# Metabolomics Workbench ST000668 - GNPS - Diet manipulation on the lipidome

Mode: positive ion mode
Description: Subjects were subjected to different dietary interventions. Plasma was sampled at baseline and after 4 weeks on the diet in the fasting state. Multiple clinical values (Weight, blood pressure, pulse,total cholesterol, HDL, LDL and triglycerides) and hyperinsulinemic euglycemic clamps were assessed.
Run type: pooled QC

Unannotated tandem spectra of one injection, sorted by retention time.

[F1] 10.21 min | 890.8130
strong (>30%): 884.7630 890.8050
medium (5-30%): 88.1128 577.5153 579.5308 585.4814 587.4981 589.5135 597.4841 599.4987 603.5287 866.8264 867.7364
weak (<5%): 563.4959 575.4982 601.5136 861.7596 873.7447 885.2836

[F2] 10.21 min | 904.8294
strong (>30%): 884.7606 890.8060 904.8195
medium (5-30%): 102.1278 575.5001 577.5127 579.5296 587.4983 603.5308 867.7345 890.7191
weak (<5%): 589.5129 599.5003 873.7380

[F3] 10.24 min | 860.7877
strong (>30%): 851.7067
medium (5-30%): 561.4850 563.5006 575.5001 587.4988 589.5161 601.5165
weak (<5%): 573.4849 843.7339

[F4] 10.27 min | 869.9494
strong (>30%): 535.4686 808.7334
medium (5-30%): 509.4554 521.4567 523.4707 537.4854 549.4851 551.5011 563.4979 591.5333 808.5809
weak (<5%): 577.5136

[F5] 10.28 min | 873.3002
strong (>30%): 573.4846 574.4883 575.4982 576.5018 577.5150 599.4991 600.5030 856.7419
medium (5-30%): 578.5189 601.5158 602.5190 808.7354 838.7318 855.7396
weak (<5%): 261.2209 263.2360 313.2727 870.9689

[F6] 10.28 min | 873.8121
strong (>30%): 573.4838 574.4865 575.4971 576.5005 577.5140 578.5172 599.4982 600.5012 602.5168 856.7390
medium (5-30%): 261.2203 263.2360 601.5160 838.7306 870.9688
weak (<5%): 313.2724 604.5336

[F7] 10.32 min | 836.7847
strong (>30%): 537.4846 561.4847 575.5009 834.7516
medium (5-30%): 535.4689 549.4828 563.4974 577.5133 589.5163 828.7087
weak (<5%): 538.4882 539.4895 547.4703 562.4874 576.5025

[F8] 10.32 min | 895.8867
strong (>30%): 537.4835 834.7481 836.7565
medium (5-30%): 535.4705 536.4737 538.4903 539.4883 547.4701 549.4822 551.4915 561.4830 562.4864 563.4960 565.5046 575.4981 576.5023 577.5117 579.5228 589.5151 828.7028 836.6075
weak (<5%): 550.4884 564.5029 578.5177 591.5216

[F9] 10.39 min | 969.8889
strong (>30%): 88.1130 523.4706 551.5018 796.7368
medium (5-30%): 495.4383 579.5325
weak (<5%): 89.1164 952.8015

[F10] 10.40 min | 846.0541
strong (>30%): 523.4694 549.4854 577.5162 822.7496
medium (5-30%): 521.4562 551.5006
weak (<5%): 605.5461

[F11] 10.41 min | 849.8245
strong (>30%): 549.4829 550.4864 551.4979 552.5013 575.4971 576.5012 577.5138 578.5168
medium (5-30%): 603.5312 604.5344 832.7424
weak (<5%): 548.4716 847.0457

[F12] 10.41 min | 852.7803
strong (>30%): 550.4874 552.5026 575.5000 576.5031 578.5168
medium (5-30%): 549.4844 551.4987 577.5125 603.5311 604.5326 852.7783
weak (<5%): 579.5146 849.7684

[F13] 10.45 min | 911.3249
strong (>30%): 889.7960
medium (5-30%): 589.5170 590.5182 591.5314 592.5408 602.5145 606.8440 607.8522 608.8630 609.8645 610.8685 611.8755 612.8770 872.7751
weak (<5%): 601.5159 603.5292 604.5311 871.7043

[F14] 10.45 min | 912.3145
strong (>30%): 912.3124
medium (5-30%): 606.8455 607.8516 608.8580 609.8636 610.8706 611.8768 612.8816 889.7953
weak (<5%): 589.5182 590.5194 591.5332 592.5355 599.4982 601.5176 602.5186 613.5106 613.8886 615.5291 872.7652 894.8643 895.7687

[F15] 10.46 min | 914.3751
strong (>30%): 609.8659 610.8724 611.8788 612.8850 912.3128
medium (5-30%): 607.8525 608.8585 613.8906
weak (<5%): 911.3074 912.7979

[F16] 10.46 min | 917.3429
strong (>30%): 612.8834 613.8904 917.3420
medium (5-30%): 611.8790 614.8954 914.3267
weak (<5%): 609.8654 610.8730

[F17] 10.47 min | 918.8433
strong (>30%): 613.8903 614.8945
medium (5-30%): 612.8845 918.8456
weak (<5%): 88.1137 615.8969

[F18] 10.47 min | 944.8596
strong (>30%): 944.8600
medium (5-30%): 88.1140 613.8904 614.8943 919.3521
weak (<5%): 612.8837 615.8964 918.3476 918.8439

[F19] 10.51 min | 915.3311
strong (>30%): 611.8789 915.3315
medium (5-30%): 610.8720 612.8845 613.8892 905.7544
weak (<5%): 59.0627 609.8635

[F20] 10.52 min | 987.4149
strong (>30%): 610.8707 611.8771 612.8806 915.3300 987.4202
medium (5-30%): 88.1131 613.8890 905.7512 915.8083
weak (<5%): 609.8643

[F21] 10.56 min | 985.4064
strong (>30%): 970.8724
medium (5-30%): 102.1277 862.7805 941.8227 985.4034
weak (<5%): 88.1125 563.4984

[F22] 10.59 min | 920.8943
strong (>30%): 88.1134 589.5150 591.5314 601.5147 888.7962
medium (5-30%): 603.5298 615.5309 871.7677
weak (<5%): 575.4999 577.5167

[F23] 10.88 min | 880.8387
strong (>30%): 577.5171 578.5220 579.5280 580.5369 581.5399 605.5481 606.5527 607.5576
medium (5-30%): 551.5010 878.8120

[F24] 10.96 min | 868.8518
strong (>30%): 579.5309 580.5347 581.5375

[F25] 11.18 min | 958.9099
strong (>30%): 601.5168 659.5947 661.6102
medium (5-30%): 369.3513 603.5313 657.5782 685.6096 941.8466
weak (<5%): 575.5004 631.5643 666.6138 687.6254 955.7968

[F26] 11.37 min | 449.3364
strong (>30%): 149.0229
medium (5-30%): 59.0634 167.0356 191.0686 209.0786 279.1576 391.2817 445.3667
weak (<5%): 449.3344

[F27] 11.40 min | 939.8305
strong (>30%): 934.8781 939.8322
medium (5-30%): 577.5162 605.5491 633.5795 635.5960 661.6110 786.5947
weak (<5%): 758.5667

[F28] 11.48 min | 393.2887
strong (>30%): 149.0233 150.0266 383.3307
medium (5-30%): 130.1590 151.0274 167.0334 168.0378 393.2887
weak (<5%): 157.1011 169.0417 281.1671 383.3656

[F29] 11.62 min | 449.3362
strong (>30%): 59.0629 449.3392

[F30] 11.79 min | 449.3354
strong (>30%): 59.0628 149.0228 391.2836
medium (5-30%): 167.0338 191.0697 209.0799 279.1588 449.3386

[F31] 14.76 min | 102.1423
strong (>30%): 60.0470 60.0835
medium (5-30%): 58.0677
weak (<5%): 74.0981

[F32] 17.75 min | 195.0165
strong (>30%): 135.0429 136.0463 153.0727 154.1168
medium (5-30%): 153.0992 195.0137

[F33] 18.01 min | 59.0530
strong (>30%): 59.0617
